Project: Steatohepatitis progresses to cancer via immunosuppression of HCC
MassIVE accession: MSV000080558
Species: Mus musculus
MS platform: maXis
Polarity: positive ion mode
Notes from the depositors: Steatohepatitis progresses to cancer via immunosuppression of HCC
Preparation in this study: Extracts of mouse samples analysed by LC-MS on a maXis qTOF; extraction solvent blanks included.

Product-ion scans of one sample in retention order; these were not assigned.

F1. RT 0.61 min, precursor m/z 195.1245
84.0425 28 / 84.0787 36 / 86.0957 100 / 87.1009 17 / 110.0746 16 / 121.0411 62 / 122.0497 14 / 130.0929 23 / 132.9586 19 / 145.0626 14 / 147.1102 35 / 155.0807 29 / 155.9785 14 / 156.0781 14 / 165.0384 19 / 186.1185 70 / 187.0998 19 / 195.1238 96

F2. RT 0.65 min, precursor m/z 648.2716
86.0960 15 / 130.0496 5 / 132.1029 100 / 133.1066 5 / 145.0521 7 / 163.0598 3 / 217.1225 4 / 241.0818 12 / 259.0933 82 / 260.0956 6 / 289.0823 4 / 325.1188 6 / 387.1879 3 / 390.1870 46 / 391.1881 11 / 517.1784 24 / 518.1838 5 / 555.1292 4

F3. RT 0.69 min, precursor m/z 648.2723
86.0965 12 / 130.0499 12 / 132.1018 100 / 133.1060 6 / 145.0548 5 / 148.0615 5 / 195.0793 6 / 241.0765 6 / 256.0829 3 / 259.0921 75 / 260.0953 8 / 274.0900 3 / 300.1155 3 / 325.1225 5 / 390.1866 50 / 391.1851 9 / 517.1755 27 / 555.1324 4

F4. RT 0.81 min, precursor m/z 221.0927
84.0794 48 / 110.0739 15 / 119.0510 11 / 129.1005 19 / 130.0654 60 / 130.0854 20 / 131.0801 11 / 132.0455 37 / 136.0757 24 / 143.1174 19 / 150.0508 13 / 157.0769 34 / 158.0620 50 / 175.0868 100 / 175.1192 12 / 189.0771 18 / 196.1194 14 / 203.0796 70

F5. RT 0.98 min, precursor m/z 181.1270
75.0635 12 / 79.0573 18 / 83.0639 19 / 84.0785 41 / 86.0965 100 / 125.9604 14 / 133.9802 18 / 135.0647 13 / 141.9581 40 / 146.0820 15 / 147.1119 24 / 152.1253 15 / 157.9704 15 / 158.0108 17 / 158.0979 21 / 159.9690 46 / 172.1209 34 / 175.1164 31

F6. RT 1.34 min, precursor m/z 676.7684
126.0568 9 / 138.0535 8 / 167.0337 19 / 169.0633 7 / 179.0324 17 / 186.0750 14 / 196.0613 7 / 197.0477 14 / 204.0853 22 / 215.0555 8 / 217.1214 42 / 256.0814 18 / 274.0921 100 / 292.1025 50 / 293.1061 13 / 405.1989 15 / 495.1809 7 / 608.2703 11

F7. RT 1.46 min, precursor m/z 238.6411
86.0968 52 / 120.0824 22 / 129.1056 57 / 130.0869 34 / 147.1118 26 / 169.1329 22 / 173.1291 100 / 175.1215 20 / 185.0985 17 / 186.1337 23 / 192.0640 25 / 201.0765 18 / 201.1262 35 / 202.1243 23 / 212.1203 16 / 215.1472 19 / 225.1198 19 / 237.0930 18

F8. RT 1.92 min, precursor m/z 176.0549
87.0265 42 / 99.0445 20 / 114.0388 24 / 114.0648 27 / 115.0222 22 / 118.0631 19 / 132.0808 100 / 133.0834 22 / 134.0610 22 / 136.0582 47 / 137.0643 24 / 138.0580 21 / 146.0621 18 / 147.0912 29 / 153.0532 78 / 158.0611 37 / 159.0607 20 / 160.0431 71

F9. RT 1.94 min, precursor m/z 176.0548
87.0252 49 / 99.0433 31 / 107.0497 18 / 114.0623 18 / 115.0216 16 / 115.0539 24 / 117.0573 15 / 130.0660 44 / 132.0460 18 / 132.0808 91 / 133.0820 15 / 134.0589 28 / 136.0581 45 / 147.0908 22 / 153.0521 64 / 158.0596 24 / 159.0651 19 / 160.0428 100

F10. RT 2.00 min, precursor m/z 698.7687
121.0275 8 / 126.0542 8 / 167.0338 10 / 186.0762 9 / 197.0448 10 / 204.0871 12 / 214.0708 9 / 247.1125 9 / 274.0917 100 / 275.0956 9 / 292.1019 66 / 293.1034 9 / 324.1367 6 / 368.1273 6 / 446.2585 8 / 449.2088 10 / 472.1978 10 / 495.1807 7

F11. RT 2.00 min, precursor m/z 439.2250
86.0960 6 / 110.0705 8 / 120.0805 7 / 143.1176 16 / 171.1135 32 / 187.1101 8 / 213.1263 7 / 215.1404 14 / 217.0850 5 / 221.1071 7 / 354.1724 100 / 354.6731 29 / 355.1764 8 / 356.1438 7 / 389.6895 11 / 436.7294 8 / 437.1995 7 / 439.2258 17

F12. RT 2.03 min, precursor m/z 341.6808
86.0959 89 / 87.0991 5 / 110.0710 26 / 136.0765 6 / 141.1043 5 / 145.0605 4 / 171.1148 4 / 200.1386 4 / 207.1197 7 / 213.0891 4 / 252.1072 7 / 267.1095 7 / 306.1184 5 / 318.6786 5 / 319.1704 7 / 319.6699 4 / 324.1312 10 / 341.6812 100

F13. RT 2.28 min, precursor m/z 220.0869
87.0260 36 / 106.0645 56 / 114.0366 14 / 115.0211 33 / 132.0811 11 / 133.0332 16 / 157.0761 19 / 160.0433 100 / 164.0708 10 / 175.0873 23 / 177.1031 68 / 180.0914 9 / 194.0870 10 / 197.0823 14 / 203.0911 10 / 205.0976 40 / 209.0918 27 / 220.0862 17

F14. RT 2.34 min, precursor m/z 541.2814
86.0952 17 / 110.0703 9 / 129.1014 8 / 136.0761 31 / 157.0630 8 / 187.1440 100 / 188.1477 11 / 215.1396 64 / 251.0995 13 / 257.1595 12 / 258.1393 10 / 278.1132 8 / 314.1729 8 / 417.2072 9 / 480.1624 10 / 532.7750 12 / 539.2723 14 / 541.2826 92

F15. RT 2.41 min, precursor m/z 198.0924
81.0448 17 / 87.0255 100 / 106.0645 29 / 110.0707 30 / 115.0220 46 / 120.0806 16 / 130.0455 20 / 130.0664 22 / 132.0797 59 / 133.0342 24 / 147.0923 27 / 157.0806 37 / 172.1270 20 / 174.1035 18 / 175.0885 72 / 177.1016 42 / 192.1142 20 / 198.0936 42

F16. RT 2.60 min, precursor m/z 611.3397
120.0772 7 / 143.1190 13 / 169.0981 9 / 181.0936 6 / 187.1492 6 / 199.1048 10 / 209.0958 19 / 215.1407 35 / 227.1040 8 / 252.1338 10 / 280.1217 7 / 298.1430 15 / 351.2028 9 / 397.2037 12 / 608.2960 7 / 608.8144 8 / 609.3118 18 / 611.3397 100

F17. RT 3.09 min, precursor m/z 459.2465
86.0971 31 / 110.0723 16 / 120.0803 25 / 136.0767 75 / 159.0935 11 / 169.1326 14 / 189.1269 11 / 215.1434 22 / 229.1193 20 / 229.1578 50 / 243.1353 11 / 263.1446 11 / 328.1850 13 / 342.2039 21 / 350.6938 13 / 360.1935 13 / 457.2553 15 / 459.2451 100

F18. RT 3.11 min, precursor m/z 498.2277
86.0956 19 / 110.0711 13 / 120.0821 33 / 136.0779 19 / 159.0940 14 / 160.0418 27 / 173.0533 15 / 201.1242 12 / 203.1036 100 / 215.1378 15 / 217.1354 16 / 229.1575 12 / 411.7052 53 / 412.2045 39 / 412.7098 12 / 495.2842 19 / 496.2706 19 / 498.2277 14

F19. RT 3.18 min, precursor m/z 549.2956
86.0961 64 / 118.0881 36 / 120.0783 28 / 159.0906 34 / 185.0951 23 / 189.1243 100 / 201.1256 23 / 212.1040 35 / 215.1384 49 / 229.1221 33 / 243.1348 77 / 318.1855 28 / 455.2397 47 / 490.7520 58 / 491.2627 38 / 546.2975 34 / 547.2922 33 / 549.2957 47

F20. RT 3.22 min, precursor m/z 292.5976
84.0443 15 / 86.0983 14 / 101.0711 10 / 106.0642 19 / 110.0680 14 / 114.0370 11 / 115.0223 21 / 120.0816 21 / 128.0543 10 / 132.1050 9 / 147.1161 10 / 160.0433 100 / 163.0855 10 / 178.0866 9 / 191.0814 10 / 200.0377 10 / 258.1227 10 / 274.0490 14

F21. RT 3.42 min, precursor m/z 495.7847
86.0952 26 / 120.0820 15 / 129.1020 17 / 136.0751 17 / 141.1026 15 / 160.0428 16 / 169.0975 9 / 187.1451 48 / 201.1234 55 / 215.1376 44 / 229.1184 16 / 229.1545 9 / 269.1607 23 / 388.7195 100 / 389.2232 45 / 490.7365 13 / 493.2209 9 / 493.2483 10

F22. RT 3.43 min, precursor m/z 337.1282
87.0261 7 / 106.0651 33 / 114.0373 13 / 128.0518 9 / 160.0429 100 / 161.0451 9 / 174.0601 15 / 175.0883 12 / 191.0847 6 / 201.0658 11 / 213.0678 6 / 279.1146 6 / 307.1093 12 / 324.1371 35 / 325.1425 7 / 329.1196 8 / 333.0898 18 / 337.1273 14

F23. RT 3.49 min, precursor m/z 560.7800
86.0960 61 / 120.0807 33 / 132.1018 85 / 136.0768 39 / 178.0854 18 / 185.0948 26 / 201.1239 29 / 217.1326 23 / 223.1085 100 / 224.1156 24 / 231.1686 30 / 251.1015 63 / 287.1351 35 / 332.1589 20 / 333.0879 21 / 380.1458 49 / 493.2267 31 / 495.7335 25

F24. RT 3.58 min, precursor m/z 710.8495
86.0948 23 / 106.0669 24 / 120.0812 38 / 130.0645 24 / 136.0758 36 / 160.0446 25 / 171.1143 17 / 185.0693 19 / 201.0660 18 / 219.1105 18 / 324.1362 33 / 514.2101 22 / 554.7794 19 / 673.2499 17 / 707.3849 23 / 708.3606 17 / 708.8969 20 / 710.8460 100

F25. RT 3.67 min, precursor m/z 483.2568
86.0966 70 / 118.0899 61 / 120.0800 80 / 126.0228 43 / 129.1009 43 / 132.1002 39 / 136.0758 54 / 160.0444 56 / 173.0935 41 / 173.1271 84 / 199.1034 42 / 233.1592 61 / 255.1451 42 / 305.2136 100 / 466.2853 52 / 480.2764 57 / 481.2262 84 / 481.2676 49

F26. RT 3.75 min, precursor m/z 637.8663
136.0767 16 / 159.0913 17 / 160.0423 27 / 211.1418 14 / 227.1752 53 / 324.1356 13 / 326.2474 27 / 333.0942 13 / 397.3292 13 / 462.2662 19 / 500.2165 15 / 524.7780 18 / 525.2661 13 / 536.2327 41 / 537.2399 22 / 635.2981 13 / 636.3266 28 / 637.8674 100

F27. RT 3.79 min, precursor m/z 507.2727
119.0855 3 / 120.0804 5 / 126.0221 11 / 131.0863 3 / 137.0980 3 / 144.1002 3 / 147.1174 3 / 160.0414 3 / 175.1485 4 / 185.1307 5 / 203.1410 5 / 221.1530 8 / 331.1951 5 / 332.1993 3 / 382.2585 20 / 383.2604 3 / 505.2499 4 / 507.2717 100

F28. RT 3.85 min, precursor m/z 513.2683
120.0823 12 / 126.0214 29 / 197.1288 10 / 209.1337 100 / 210.1370 18 / 227.1438 14 / 315.2095 15 / 333.2199 60 / 351.2329 26 / 352.2345 14 / 458.2307 10 / 462.2697 15 / 476.2487 85 / 477.2464 21 / 480.2807 20 / 494.2564 55 / 495.2641 25 / 510.2746 12

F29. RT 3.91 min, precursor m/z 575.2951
86.0959 56 / 120.0804 66 / 126.0239 48 / 159.0941 66 / 209.1295 31 / 229.1531 45 / 233.1606 29 / 255.1741 27 / 360.2282 29 / 462.2657 94 / 489.2505 29 / 498.2829 32 / 572.2358 35 / 572.8019 29 / 573.2562 27 / 573.3122 28 / 573.3505 27 / 575.3022 100

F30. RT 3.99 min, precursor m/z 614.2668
126.0218 28 / 148.0041 27 / 187.1093 23 / 199.1494 19 / 227.1467 17 / 337.2532 37 / 395.2557 21 / 462.2655 100 / 463.2681 28 / 480.2809 51 / 481.2840 17 / 484.2454 18 / 498.2869 49 / 502.2530 15 / 520.2657 60 / 533.3267 24 / 536.2629 26 / 538.2805 17

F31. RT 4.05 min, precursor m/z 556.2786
120.0825 16 / 126.0239 35 / 204.0961 16 / 209.1300 15 / 227.1790 13 / 337.2534 42 / 462.2629 79 / 463.2701 26 / 480.2778 100 / 481.2800 31 / 482.2905 12 / 498.2888 61 / 499.2858 12 / 516.2966 14 / 536.2418 25 / 537.2392 19 / 554.2450 91 / 554.3131 10

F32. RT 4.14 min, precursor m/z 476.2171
117.0378 12 / 122.0275 7 / 126.0230 8 / 126.0543 8 / 164.0361 34 / 193.0915 8 / 213.1247 100 / 214.1255 9 / 215.1343 11 / 249.1666 18 / 267.1740 29 / 295.1694 13 / 313.1804 19 / 337.2510 11 / 355.2636 11 / 451.1637 10 / 462.2668 10 / 474.2978 9

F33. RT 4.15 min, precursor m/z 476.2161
122.0259 6 / 126.0226 5 / 130.0477 6 / 133.1021 4 / 160.0462 8 / 164.0383 26 / 193.0993 4 / 209.1343 4 / 213.1234 100 / 214.1284 13 / 249.1632 8 / 267.1773 23 / 268.1793 4 / 313.1776 11 / 337.2586 5 / 451.1714 7 / 462.2680 15 / 474.3471 4

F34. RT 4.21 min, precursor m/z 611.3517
86.0970 21 / 120.0792 10 / 136.0768 11 / 159.1209 11 / 183.1491 15 / 211.1433 11 / 229.1550 39 / 295.2425 13 / 319.2451 14 / 337.2522 40 / 383.2309 13 / 462.2663 100 / 480.2779 19 / 498.2925 42 / 508.3115 12 / 509.3168 10 / 536.2557 14 / 537.2258 10

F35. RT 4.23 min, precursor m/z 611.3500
86.0966 15 / 126.0222 22 / 136.0738 22 / 199.1484 17 / 207.1131 19 / 229.1559 36 / 235.1109 16 / 337.2463 33 / 383.2249 53 / 462.2686 100 / 463.2752 28 / 480.2748 15 / 481.2419 20 / 498.2884 53 / 508.3103 14 / 516.3043 14 / 537.2348 17 / 608.3513 16

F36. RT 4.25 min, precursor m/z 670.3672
86.0973 29 / 155.0867 19 / 161.0964 20 / 173.0917 100 / 243.1309 17 / 321.1627 17 / 326.1718 19 / 337.2495 17 / 351.2096 22 / 363.2331 17 / 376.1430 36 / 462.2675 41 / 463.2705 33 / 468.2813 28 / 510.2058 17 / 536.2433 49 / 554.2430 20 / 666.8070 21

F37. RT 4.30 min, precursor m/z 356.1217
91.0554 16 / 106.0638 38 / 114.0376 49 / 116.0534 14 / 118.0643 14 / 147.0947 11 / 160.0435 100 / 162.0406 21 / 162.1037 10 / 201.0676 10 / 222.0860 10 / 235.1738 13 / 279.1130 13 / 280.1089 10 / 280.1327 11 / 289.1345 11 / 324.1339 15 / 333.0858 15

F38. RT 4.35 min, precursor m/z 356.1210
80.0551 5 / 87.0249 15 / 106.0658 23 / 114.0377 34 / 133.0324 7 / 145.0803 5 / 146.0618 5 / 160.0430 100 / 161.0459 8 / 162.0392 5 / 174.0617 7 / 191.0867 6 / 208.1098 5 / 213.0647 5 / 248.0702 4 / 318.1147 8 / 333.0963 19 / 334.0916 5

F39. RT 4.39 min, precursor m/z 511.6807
86.0963 20 / 106.0633 19 / 114.0376 12 / 120.0835 12 / 126.0227 13 / 150.0581 9 / 160.0430 100 / 195.1146 8 / 201.0632 16 / 213.1284 21 / 287.0772 9 / 333.0933 21 / 335.2454 12 / 432.1646 12 / 460.2487 9 / 478.2560 13 / 509.2261 9 / 511.6871 35

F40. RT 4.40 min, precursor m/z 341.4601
87.0250 7 / 106.0666 20 / 114.0380 10 / 116.0695 7 / 160.0431 100 / 162.0389 9 / 173.0676 8 / 174.0579 13 / 191.0840 8 / 201.0626 8 / 251.1163 7 / 259.0734 7 / 279.1216 7 / 307.1106 11 / 317.6660 7 / 324.1380 7 / 325.1429 6 / 333.1006 8

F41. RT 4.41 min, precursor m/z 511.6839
86.0972 9 / 106.0639 18 / 120.0760 10 / 160.0432 100 / 166.0892 16 / 179.0886 10 / 191.0952 9 / 213.1237 43 / 259.0699 11 / 279.0638 9 / 287.2034 10 / 324.1392 24 / 333.0941 27 / 340.1948 10 / 369.2347 11 / 451.1989 10 / 462.2713 14 / 511.6895 43

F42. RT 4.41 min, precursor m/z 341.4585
87.0257 6 / 106.0679 23 / 114.0390 7 / 118.0642 8 / 128.0546 7 / 128.0874 6 / 133.0262 6 / 160.0427 100 / 173.0728 7 / 174.0603 12 / 175.0810 5 / 189.0680 7 / 215.0523 5 / 215.1520 7 / 241.0643 5 / 324.1357 10 / 324.1611 8 / 333.0881 9

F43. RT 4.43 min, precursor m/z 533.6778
86.0940 13 / 106.0654 10 / 114.0359 12 / 120.0785 13 / 133.0988 10 / 160.0438 100 / 174.0615 13 / 191.0908 17 / 259.0712 12 / 316.1735 8 / 324.1380 16 / 333.0893 27 / 334.0903 10 / 432.1633 12 / 511.6905 11 / 512.1807 11 / 531.2634 9 / 533.6849 12

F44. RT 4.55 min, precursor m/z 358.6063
86.0982 22 / 87.0261 36 / 105.0362 33 / 106.0644 35 / 107.0674 12 / 110.0710 30 / 114.0366 39 / 128.0557 17 / 146.0608 14 / 160.0432 100 / 174.0576 43 / 175.0877 20 / 179.1053 14 / 247.1738 13 / 254.1058 18 / 307.1082 17 / 324.1462 36 / 334.0980 13

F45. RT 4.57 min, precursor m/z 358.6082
79.0561 16 / 106.0652 42 / 107.0786 13 / 114.0377 31 / 125.9775 11 / 160.0432 100 / 173.0690 11 / 174.0560 18 / 175.0865 14 / 189.0726 11 / 191.0818 24 / 209.0887 12 / 269.1249 23 / 278.1242 15 / 321.0937 17 / 324.1375 12 / 349.1409 11 / 350.0895 11

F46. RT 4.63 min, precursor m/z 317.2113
86.0962 32 / 141.0618 13 / 147.0735 15 / 149.0968 100 / 154.9384 17 / 158.0285 16 / 181.0995 22 / 194.1486 17 / 205.0929 16 / 211.1160 16 / 227.1145 15 / 255.1121 14 / 267.1229 14 / 271.2178 17 / 277.0570 14 / 298.1601 19 / 315.1401 21 / 315.2297 20

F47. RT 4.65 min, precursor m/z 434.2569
126.0261 24 / 130.0513 33 / 139.0738 21 / 139.1094 24 / 151.1130 27 / 160.0409 34 / 173.1167 26 / 193.1274 26 / 244.1362 23 / 277.2190 33 / 278.2545 22 / 291.2012 23 / 293.2084 45 / 295.2251 32 / 311.2252 34 / 398.2411 32 / 416.2490 26 / 434.2550 100

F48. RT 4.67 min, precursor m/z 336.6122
95.0940 19 / 106.0642 23 / 107.0849 19 / 111.0812 18 / 114.0379 43 / 130.0501 19 / 131.0882 19 / 160.0425 100 / 174.0539 18 / 271.2122 20 / 293.1317 23 / 299.1720 18 / 299.2333 35 / 300.2403 17 / 317.2216 27 / 317.2407 26 / 321.1007 17 / 324.1356 25

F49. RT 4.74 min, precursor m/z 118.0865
96.5139 10 / 118.0840 100

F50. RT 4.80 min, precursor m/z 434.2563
120.0789 20 / 137.1001 20 / 146.0265 24 / 159.1165 34 / 160.0442 20 / 173.1188 28 / 185.1337 18 / 201.0643 23 / 213.1608 24 / 293.2145 26 / 295.2273 95 / 398.2378 24 / 416.2404 38 / 417.2261 16 / 432.1589 18 / 432.2393 48 / 432.3233 17 / 434.2547 100

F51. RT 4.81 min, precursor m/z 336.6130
105.0338 20 / 106.0632 27 / 114.0349 22 / 131.0864 20 / 132.0805 19 / 146.0624 16 / 160.0419 100 / 161.0425 17 / 231.1416 18 / 248.1635 24 / 271.2029 17 / 281.2285 21 / 284.1251 22 / 299.2378 74 / 300.2415 24 / 317.2511 24 / 318.1378 19 / 324.1403 30

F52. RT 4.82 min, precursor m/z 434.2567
116.0716 15 / 122.0294 20 / 126.0224 49 / 155.1091 16 / 195.1400 14 / 201.0678 18 / 293.2107 22 / 295.2283 79 / 316.1591 18 / 324.1308 17 / 398.2458 15 / 414.3213 19 / 415.3239 20 / 416.2419 58 / 424.2023 36 / 432.2434 46 / 432.3281 18 / 434.2592 100

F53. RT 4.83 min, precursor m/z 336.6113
105.0365 14 / 125.0721 21 / 129.1049 17 / 149.0983 19 / 160.0452 100 / 164.0377 18 / 172.1200 17 / 183.1181 17 / 199.1481 21 / 213.0908 16 / 213.1619 16 / 243.1786 18 / 280.1280 14 / 293.1393 27 / 297.1269 14 / 299.2368 53 / 317.2472 23 / 324.1400 17

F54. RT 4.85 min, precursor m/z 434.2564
107.0845 27 / 126.0253 50 / 130.0470 25 / 146.0280 38 / 163.1057 26 / 192.8947 21 / 288.1251 27 / 293.2085 71 / 295.2249 77 / 314.1432 24 / 398.2289 48 / 400.2144 23 / 416.2463 59 / 424.7598 21 / 425.2032 23 / 427.2277 32 / 432.2341 39 / 434.2612 100

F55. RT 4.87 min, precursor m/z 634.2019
86.0976 10 / 120.0807 17 / 159.0905 8 / 161.1007 7 / 173.0922 6 / 211.1626 7 / 227.1411 7 / 233.1550 9 / 275.1147 6 / 337.2508 8 / 462.2588 7 / 501.2172 6 / 502.2957 8 / 518.2196 14 / 536.2385 100 / 537.2402 27 / 538.2405 8 / 554.2471 8

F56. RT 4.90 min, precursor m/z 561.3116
86.0958 50 / 87.1012 11 / 114.0640 10 / 126.0213 22 / 136.0760 79 / 137.0778 22 / 147.1133 13 / 160.0445 13 / 233.1300 14 / 247.1098 20 / 261.1321 11 / 275.1988 13 / 360.1891 22 / 435.3214 13 / 436.3023 14 / 462.2692 18 / 559.3077 20 / 561.3171 100

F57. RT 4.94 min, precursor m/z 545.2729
86.0999 17 / 104.0566 14 / 120.0814 9 / 136.0782 12 / 145.1021 8 / 171.1141 11 / 195.1057 10 / 256.1069 9 / 411.2859 34 / 412.2988 11 / 429.3003 100 / 430.3070 15 / 462.2602 15 / 494.1982 8 / 542.2441 8 / 542.3533 9 / 543.2187 14 / 543.3199 9

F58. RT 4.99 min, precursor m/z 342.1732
88.0415 21 / 107.0498 20 / 122.0325 21 / 133.0685 25 / 141.1068 18 / 186.1230 16 / 216.1215 15 / 220.1663 18 / 230.1234 38 / 235.1120 25 / 237.1311 23 / 238.1794 21 / 239.1499 18 / 299.1409 18 / 307.1915 21 / 324.1805 19 / 325.1501 16 / 342.1756 100

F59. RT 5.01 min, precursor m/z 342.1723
93.0685 16 / 111.0454 18 / 111.0729 17 / 125.0668 32 / 155.1046 23 / 160.0451 17 / 163.0801 27 / 207.1165 17 / 211.0822 19 / 221.1535 43 / 230.1070 26 / 237.1300 31 / 238.1776 18 / 253.1252 27 / 261.1834 25 / 307.1926 27 / 324.1647 23 / 342.1693 100

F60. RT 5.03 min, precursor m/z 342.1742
76.0213 17 / 135.0814 13 / 160.0432 21 / 163.1423 17 / 171.1550 13 / 184.1096 18 / 198.0256 14 / 221.1538 34 / 223.1719 16 / 235.1199 19 / 237.1326 16 / 238.1351 23 / 238.1791 15 / 251.1654 14 / 253.1234 23 / 271.1706 14 / 325.1461 13 / 342.1736 100

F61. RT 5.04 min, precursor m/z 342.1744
83.0509 22 / 122.0240 21 / 128.1193 21 / 145.1021 19 / 151.0160 25 / 161.9873 18 / 175.1445 18 / 199.0988 24 / 223.1671 18 / 230.1300 23 / 237.1092 16 / 237.1284 18 / 253.1270 16 / 273.2225 20 / 287.1581 16 / 324.1572 20 / 325.2042 21 / 342.1732 100

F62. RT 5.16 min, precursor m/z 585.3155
86.0973 14 / 130.0690 5 / 136.0789 4 / 148.0047 27 / 160.0421 5 / 217.1429 4 / 316.2270 4 / 346.1702 4 / 401.2299 9 / 401.2732 4 / 402.2426 5 / 438.3182 4 / 456.2355 5 / 458.2222 5 / 464.2942 6 / 526.2471 16 / 583.2753 6 / 585.3196 100

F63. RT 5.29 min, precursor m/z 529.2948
86.0960 14 / 145.0941 10 / 159.0986 9 / 160.0418 20 / 175.1143 8 / 187.0884 10 / 307.2080 9 / 308.6701 12 / 349.7810 9 / 395.1481 8 / 473.3032 8 / 496.1678 8 / 505.0922 9 / 526.2584 8 / 526.3514 21 / 526.7859 12 / 527.2466 11 / 529.2919 100

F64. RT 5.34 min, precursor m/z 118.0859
77.0039 5 / 118.0858 100

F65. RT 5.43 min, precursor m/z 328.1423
85.0280 14 / 108.0424 13 / 114.0530 17 / 125.0727 9 / 150.0617 8 / 160.0470 14 / 163.1011 13 / 202.0996 17 / 203.1082 11 / 208.1040 13 / 223.1888 11 / 238.1115 39 / 239.1385 10 / 245.1147 14 / 268.1238 31 / 275.1293 10 / 298.1309 50 / 328.1412 100

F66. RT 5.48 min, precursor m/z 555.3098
86.0955 3 / 121.0867 3 / 130.0502 6 / 157.0548 3 / 164.0345 3 / 171.1173 3 / 173.1299 3 / 187.1531 3 / 189.1594 3 / 213.1733 3 / 231.1788 3 / 333.2008 4 / 520.3092 3 / 538.2599 3 / 552.2281 3 / 553.2632 4 / 553.2946 6 / 555.3096 100

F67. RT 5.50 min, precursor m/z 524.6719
106.0664 14 / 114.0376 15 / 122.0257 10 / 128.0534 7 / 160.0417 100 / 189.1712 7 / 191.0826 9 / 201.0663 13 / 213.0656 11 / 259.0747 16 / 333.0906 28 / 334.0933 13 / 335.0907 7 / 411.2875 9 / 506.3240 12 / 522.2377 8 / 522.3395 12 / 524.6719 38

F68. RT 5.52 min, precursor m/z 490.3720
85.0291 10 / 86.0964 6 / 125.0731 7 / 132.1041 6 / 147.0863 5 / 171.1201 6 / 173.1317 12 / 201.1306 7 / 213.0635 7 / 241.1192 11 / 257.1199 6 / 315.1941 6 / 333.2078 5 / 340.1267 5 / 340.2523 5 / 487.2811 6 / 488.1634 6 / 490.3729 100

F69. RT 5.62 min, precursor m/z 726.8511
120.0820 43 / 137.0793 28 / 173.1300 100 / 200.7876 20 / 201.1281 24 / 219.1136 19 / 219.2678 19 / 261.1400 17 / 291.2238 19 / 333.1749 24 / 343.9661 18 / 425.2090 24 / 471.2569 18 / 558.2873 19 / 570.2139 20 / 592.2708 24 / 626.7807 20 / 726.8487 43

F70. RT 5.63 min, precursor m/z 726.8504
86.0949 15 / 120.0813 25 / 130.0685 16 / 132.0959 13 / 133.1048 17 / 173.1292 18 / 189.1257 12 / 201.1204 26 / 281.1373 14 / 464.2881 18 / 474.1766 13 / 574.7308 13 / 597.0535 13 / 611.1028 13 / 616.6578 12 / 627.2983 19 / 725.3000 19 / 726.8433 100

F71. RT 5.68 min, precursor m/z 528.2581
126.0217 21 / 160.0425 41 / 167.0800 12 / 182.0568 17 / 197.0794 65 / 198.0894 14 / 217.1633 13 / 229.1130 12 / 229.1573 13 / 247.1597 13 / 253.1993 16 / 259.0764 18 / 333.0914 19 / 365.2950 16 / 395.3002 42 / 411.2883 40 / 413.3028 100 / 414.3084 44

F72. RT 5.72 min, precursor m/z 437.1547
106.0659 23 / 128.0982 21 / 160.0409 100 / 175.0882 41 / 185.0726 23 / 189.0801 18 / 194.0960 15 / 231.1394 21 / 241.0621 25 / 252.7451 17 / 293.1905 26 / 299.1489 17 / 333.0874 36 / 373.2136 17 / 376.7365 19 / 382.1954 29 / 408.0923 18 / 435.1720 15

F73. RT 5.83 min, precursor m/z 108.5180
77.9989 21 / 87.0042 28 / 90.9471 10 / 96.0100 100 / 98.0124 21 / 99.0144 38

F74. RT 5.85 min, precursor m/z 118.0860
76.9342 7 / 118.0860 100
